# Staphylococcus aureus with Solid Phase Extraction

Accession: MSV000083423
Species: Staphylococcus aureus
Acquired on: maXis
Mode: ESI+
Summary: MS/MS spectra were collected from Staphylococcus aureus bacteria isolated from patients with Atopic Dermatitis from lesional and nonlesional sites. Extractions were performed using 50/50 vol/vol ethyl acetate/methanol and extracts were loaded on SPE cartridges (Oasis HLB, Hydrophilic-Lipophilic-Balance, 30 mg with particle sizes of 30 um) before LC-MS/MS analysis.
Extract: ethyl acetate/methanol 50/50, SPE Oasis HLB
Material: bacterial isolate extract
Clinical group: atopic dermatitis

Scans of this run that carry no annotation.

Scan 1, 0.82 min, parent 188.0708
145.0848 (19), 146.0620 (62), 147.9872 (23), 159.9644 (16), 176.9776 (23), 188.0739 (100)

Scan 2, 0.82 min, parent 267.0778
125.1268 (6), 146.0580 (17), 203.0898 (6), 206.2061 (5), 236.8516 (5), 243.0186 (13), 255.1415 (12), 264.8463 (5), 265.2515 (15), 267.0801 (100)

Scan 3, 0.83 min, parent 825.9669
171.9496 (5), 186.9805 (5), 188.0705 (10), 199.9161 (4), 227.0813 (5), 227.9220 (4), 228.8895 (4), 234.9663 (5), 255.0685 (6), 263.9133 (7), 264.9689 (4), 266.8854 (5), 267.0934 (6), 275.9000 (4), 321.9114 (6), 322.9264 (5), 342.7340 (5), 393.9659 (6), 467.9102 (4), 469.9221 (5), 561.9463 (4), 563.8829 (4), 575.4825 (4), 581.9258 (9), 658.0009 (6), 693.9405 (19), 694.9196 (4), 825.9646 (100)

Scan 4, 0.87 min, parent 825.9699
188.0724 (7), 228.8992 (6), 245.8942 (7), 247.9422 (8), 256.9626 (9), 265.8940 (8), 284.8888 (8), 338.7821 (11), 339.9046 (6), 349.9364 (8), 355.9276 (7), 358.8945 (14), 375.9367 (7), 420.9051 (7), 449.9212 (12), 580.8857 (6), 581.8996 (9), 581.9485 (12), 592.7574 (8), 691.3450 (7), 693.0086 (7), 693.9474 (13), 694.5344 (7), 760.7131 (7), 768.3430 (6), 822.7220 (8), 823.0355 (6), 825.9679 (100)

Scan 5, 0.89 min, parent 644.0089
90.8866 (6), 121.1232 (6), 227.9313 (6), 245.8354 (6), 312.1099 (6), 321.1701 (6), 360.1587 (6), 366.0569 (8), 419.8723 (11), 505.9954 (6), 591.0802 (14), 602.9473 (8), 644.0111 (100)

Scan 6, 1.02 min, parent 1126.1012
150.9386 (5), 164.9234 (7), 188.0732 (64), 188.1087 (3), 204.1168 (9), 205.0959 (100), 321.8988 (6), 342.9260 (6), 433.7606 (4), 433.9033 (5), 768.2418 (3), 813.9142 (5), 845.9394 (3), 878.7147 (2), 921.9246 (3), 922.0155 (25), 922.9712 (5), 923.0187 (11), 924.0042 (8), 943.9778 (3), 983.1505 (4), 1047.0009 (2)

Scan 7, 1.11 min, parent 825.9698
188.0718 (7), 229.9171 (6), 243.9062 (5), 245.8926 (5), 254.9836 (4), 256.9760 (5), 263.9094 (6), 266.8783 (6), 336.9115 (8), 337.8989 (12), 347.9598 (6), 357.9079 (7), 397.1842 (4), 431.9452 (5), 470.9025 (5), 471.8691 (4), 471.9192 (8), 547.0030 (5), 563.9365 (5), 581.9111 (9), 622.0295 (6), 671.9776 (5), 677.9569 (6), 693.9517 (6), 694.0027 (5), 694.9675 (5), 721.7074 (5), 825.9679 (100)

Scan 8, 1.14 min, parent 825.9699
205.1068 (6), 227.9290 (6), 229.9035 (4), 232.9297 (4), 236.9596 (4), 237.9487 (5), 245.8877 (4), 247.9461 (5), 266.8853 (5), 293.8944 (4), 299.9350 (4), 315.1413 (5), 333.9147 (5), 337.9070 (7), 358.8875 (5), 359.8479 (5), 445.9581 (4), 581.9489 (6), 583.9167 (4), 603.9692 (4), 621.9330 (6), 622.0302 (17), 680.7769 (5), 684.9825 (4), 693.9592 (4), 695.9431 (7), 822.0062 (5), 825.9639 (100)

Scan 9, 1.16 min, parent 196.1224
120.0820 (100), 121.0837 (46), 137.0734 (21)

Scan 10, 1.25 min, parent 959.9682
229.9235 (12), 231.0943 (9), 272.9494 (22), 283.1129 (12), 354.1683 (6), 371.0430 (18), 374.8804 (20), 493.9302 (10), 560.9435 (13), 564.9031 (18), 677.9670 (20), 678.9702 (5), 703.7900 (16), 713.9654 (11), 719.7662 (6), 789.9722 (14), 903.0013 (11), 911.8538 (6), 957.9951 (43), 959.9609 (100)

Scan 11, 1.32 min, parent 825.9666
183.9501 (4), 188.0766 (9), 205.0928 (12), 225.9271 (4), 245.9068 (10), 263.8929 (6), 265.8998 (4), 269.9466 (5), 289.9393 (5), 319.9045 (5), 324.1454 (5), 337.9001 (5), 358.8853 (6), 442.1166 (4), 471.9350 (4), 503.1399 (5), 536.3009 (4), 540.0208 (4), 579.9432 (5), 581.9023 (9), 621.9645 (8), 622.0311 (23), 623.0350 (6), 693.8574 (4), 693.9525 (11), 728.9587 (5), 823.0291 (4), 825.9663 (100)

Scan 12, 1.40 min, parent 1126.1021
188.0721 (34), 189.0713 (4), 205.0976 (100), 206.0991 (10), 922.0116 (17), 923.0062 (4)

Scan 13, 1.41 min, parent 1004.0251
309.1946 (3), 342.1015 (4), 389.6533 (3), 435.4302 (3), 468.0056 (6), 469.3234 (3), 502.6974 (3), 601.0825 (3), 652.8387 (5), 771.0900 (5), 791.0092 (8), 901.9161 (4), 903.0042 (7), 942.2614 (3), 943.8676 (7), 943.9316 (22), 943.9901 (100), 944.8447 (3), 944.9927 (34), 945.1036 (2), 945.9805 (5), 956.7255 (3), 966.7624 (5)

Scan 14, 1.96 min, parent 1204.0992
261.1247 (3), 283.1104 (100), 284.1114 (11), 285.1204 (9), 301.1064 (4), 475.0577 (3), 544.2394 (4), 600.2127 (3), 657.8363 (4), 666.9934 (2), 749.1802 (5), 922.0281 (8), 928.5346 (3), 943.9046 (7), 943.9970 (45), 944.9978 (14), 947.0200 (3), 962.1617 (3), 1006.9937 (2), 1008.3775 (3)

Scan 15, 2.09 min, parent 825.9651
210.9859 (13), 223.8844 (22), 242.0238 (9), 245.8836 (10), 248.9084 (10), 263.8996 (11), 265.9035 (8), 272.9136 (9), 335.9011 (8), 339.0776 (19), 356.8938 (16), 393.9775 (12), 399.0333 (16), 449.8654 (8), 452.9427 (10), 453.1868 (10), 469.9272 (10), 539.8314 (8), 547.3021 (9), 559.9395 (9), 579.9404 (17), 581.8743 (8), 643.9323 (8), 693.8663 (11), 693.9388 (26), 695.9316 (16), 791.3360 (15), 825.9614 (100)

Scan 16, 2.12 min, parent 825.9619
238.9606 (7), 245.8969 (10), 263.8944 (19), 266.8802 (10), 272.9431 (9), 355.9088 (9), 357.9077 (16), 365.1138 (8), 409.9392 (13), 413.9447 (8), 449.9226 (7), 470.9011 (8), 474.9441 (10), 522.9590 (8), 539.9080 (8), 561.8690 (11), 561.9316 (12), 579.9240 (7), 580.9902 (10), 581.8703 (8), 581.9350 (20), 583.9145 (16), 675.8223 (9), 679.2614 (9), 693.9578 (14), 713.9675 (7), 820.0047 (9), 825.9734 (100)

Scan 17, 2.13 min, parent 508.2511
110.0757 (17), 216.1373 (4), 223.1344 (5), 223.1575 (15), 227.1091 (32), 227.1609 (7), 261.0606 (9), 261.1042 (4), 311.1558 (10), 340.1651 (11), 344.9682 (7), 352.1389 (6), 369.2207 (11), 391.2277 (17), 403.1451 (9), 413.2607 (7), 419.2029 (9), 431.8065 (4), 437.2051 (12), 457.2029 (10), 506.2027 (8), 508.2467 (100)

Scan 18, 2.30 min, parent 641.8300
166.0605 (31), 191.0850 (17), 199.1078 (17), 203.0418 (17), 207.1246 (50), 217.1201 (100), 227.1103 (20), 230.1175 (17), 235.1223 (50), 237.1244 (25), 242.1153 (17), 250.1187 (18), 252.0815 (26), 266.1291 (45), 269.1078 (79), 276.1707 (17), 314.1747 (92), 315.1700 (50), 321.1961 (19), 363.1786 (44), 377.2754 (17), 391.1832 (28), 397.1693 (35), 403.1645 (19), 446.2351 (17), 476.7943 (17), 545.3150 (18), 639.2563 (18)

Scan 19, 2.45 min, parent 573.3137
87.0037 (9), 112.0813 (16), 140.0797 (12), 157.1153 (12), 169.0923 (9), 197.1041 (11), 215.1269 (9), 217.1178 (9), 263.1454 (12), 265.1198 (11), 266.1255 (9), 275.1581 (9), 277.1535 (11), 278.0938 (9), 300.1525 (10), 313.1510 (13), 314.1688 (17), 330.0583 (9), 342.1835 (14), 360.1937 (11), 397.2197 (11), 431.2440 (8), 470.3313 (8), 512.2774 (13), 529.3140 (9), 556.2822 (11), 563.0269 (9), 573.3198 (100)

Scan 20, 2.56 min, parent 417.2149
118.0793 (14), 127.0874 (28), 155.0819 (38), 173.0935 (12), 202.0999 (14), 209.1195 (17), 229.0921 (14), 239.1008 (17), 251.0985 (11), 255.0188 (15), 255.0626 (13), 263.1353 (19), 268.1351 (11), 274.1586 (17), 276.1196 (21), 284.0602 (16), 284.1419 (13), 284.1797 (13), 285.1528 (15), 286.0933 (11), 302.1502 (100), 303.1511 (32), 306.1310 (13), 317.1716 (12), 321.0405 (13), 321.1891 (13), 377.1288 (15), 417.2195 (84)

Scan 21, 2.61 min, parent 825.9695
127.0313 (5), 170.9747 (6), 201.1181 (5), 211.1427 (5), 236.9637 (6), 238.1310 (7), 245.8850 (5), 246.9204 (5), 247.8866 (7), 248.9090 (5), 250.9126 (6), 268.8718 (6), 337.8935 (8), 340.9076 (6), 423.1407 (7), 435.7297 (5), 449.9116 (5), 468.2849 (7), 561.9263 (5), 564.1374 (8), 589.1003 (6), 615.0840 (7), 627.0349 (7), 673.9673 (5), 693.9492 (10), 695.9097 (6), 822.0117 (5), 825.9670 (100)

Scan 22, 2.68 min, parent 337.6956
86.0816 (25), 86.0979 (32), 100.0647 (20), 104.0589 (24), 123.0513 (17), 159.1137 (27), 170.0488 (18), 170.1328 (18), 183.1525 (21), 185.1656 (100), 186.1507 (36), 211.1395 (19), 213.1573 (93), 214.1575 (16), 214.1704 (20), 219.1171 (22), 237.1103 (32), 240.0937 (24), 244.1308 (88), 247.1026 (16), 257.1334 (18), 266.1161 (18), 269.1057 (24), 295.1979 (20), 304.1981 (30), 310.1968 (17), 328.6815 (21), 334.1780 (52)

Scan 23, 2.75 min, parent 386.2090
96.0823 (10), 102.0428 (17), 122.0742 (9), 136.0750 (15), 146.0973 (14), 147.0916 (12), 177.0567 (11), 183.1496 (12), 184.1128 (9), 197.1198 (8), 199.1593 (14), 203.1060 (19), 227.0901 (11), 235.1004 (10), 236.1095 (10), 240.0798 (10), 243.1531 (29), 244.1575 (26), 272.0721 (9), 289.1614 (48), 300.1319 (17), 312.8901 (8), 316.1522 (11), 316.1937 (10), 325.1481 (9), 369.0531 (10), 369.2225 (8), 386.2097 (100)

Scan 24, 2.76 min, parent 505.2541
95.0504 (22), 133.0327 (24), 150.0554 (72), 151.0594 (21), 193.1029 (20), 195.1176 (36), 196.0857 (29), 207.1257 (29), 229.1194 (36), 235.1136 (41), 241.1144 (33), 245.1395 (20), 248.1207 (22), 249.1313 (42), 252.0818 (31), 252.1374 (30), 269.1078 (100), 271.1003 (25), 278.1473 (48), 294.1242 (27), 296.1631 (33), 300.0963 (24), 332.1321 (31), 346.1572 (21), 363.1747 (63), 364.1803 (20), 391.1787 (39), 397.1639 (43)

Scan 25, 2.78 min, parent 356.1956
95.0613 (9), 116.0640 (7), 164.1014 (5), 172.9717 (2), 197.1025 (5), 204.0925 (6), 239.1135 (5), 242.1694 (6), 244.1608 (5), 256.1950 (2), 271.1391 (12), 272.1484 (6), 324.7248 (2), 356.1984 (100)

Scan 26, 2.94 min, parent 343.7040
95.0623 (5), 116.0719 (15), 127.0865 (7), 155.0621 (7), 155.0823 (6), 157.1109 (6), 158.8855 (5), 169.1102 (24), 170.1138 (7), 172.0976 (6), 174.9804 (6), 182.0831 (8), 186.1366 (15), 192.1192 (4), 197.1058 (21), 201.1191 (7), 201.1481 (6), 214.1324 (36), 229.1578 (100), 230.1584 (38), 259.1715 (6), 280.1618 (7), 281.1570 (6), 294.1579 (6), 302.1562 (5), 311.1792 (9), 312.1866 (9), 313.1966 (8)

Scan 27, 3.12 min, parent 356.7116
120.0793 (6), 153.0695 (4), 153.1053 (5), 180.0723 (6), 181.0991 (14), 183.1207 (8), 183.1503 (6), 197.1009 (5), 197.9320 (7), 198.1158 (6), 216.1215 (9), 221.1257 (7), 223.1162 (6), 224.1241 (7), 229.1556 (100), 230.1557 (30), 231.1639 (6), 240.1121 (7), 240.1458 (58), 241.1303 (6), 241.1495 (5), 278.1395 (5), 300.1321 (5), 300.1727 (5), 303.0974 (6), 320.1671 (16), 337.2066 (8), 356.7108 (5)

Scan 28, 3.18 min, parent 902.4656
148.0595 (18), 191.0945 (20), 212.1023 (30), 213.1256 (24), 216.1626 (29), 221.1038 (19), 229.1562 (42), 269.1121 (20), 273.0784 (21), 312.1036 (17), 313.1382 (22), 343.2008 (20), 363.1862 (22), 373.1692 (26), 382.2177 (22), 410.2663 (19), 428.1799 (21), 428.2212 (34), 440.2012 (19), 440.2447 (56), 446.1648 (19), 474.1941 (20), 475.2125 (17), 528.2910 (17), 657.3160 (21), 674.3241 (21), 793.3052 (24), 902.4683 (100)

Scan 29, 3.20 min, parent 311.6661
91.0606 (9), 116.0723 (100), 117.0716 (6), 120.0811 (24), 127.1179 (7), 136.0794 (12), 164.1755 (2), 217.1326 (20), 218.1365 (8), 233.1422 (7), 235.1457 (40), 236.1346 (8), 244.0909 (4), 245.0575 (7), 245.1042 (5), 245.1340 (19), 246.1289 (6), 261.1330 (6), 262.1420 (6), 263.1429 (36), 285.9414 (5), 290.9748 (5), 309.3649 (2)

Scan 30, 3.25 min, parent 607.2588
120.0819 (11), 166.0399 (11), 166.0554 (14), 167.0667 (10), 173.1373 (9), 176.0824 (15), 183.1589 (16), 225.1191 (12), 227.1017 (11), 229.1626 (11), 251.1546 (10), 281.1487 (9), 283.1386 (10), 315.2101 (11), 326.2004 (17), 331.1332 (12), 337.2313 (10), 343.1711 (11), 344.1616 (39), 345.1266 (10), 345.1573 (17), 353.1925 (12), 444.2281 (9), 454.2545 (10), 502.2516 (11), 560.2726 (10), 605.3450 (12), 607.2610 (100)
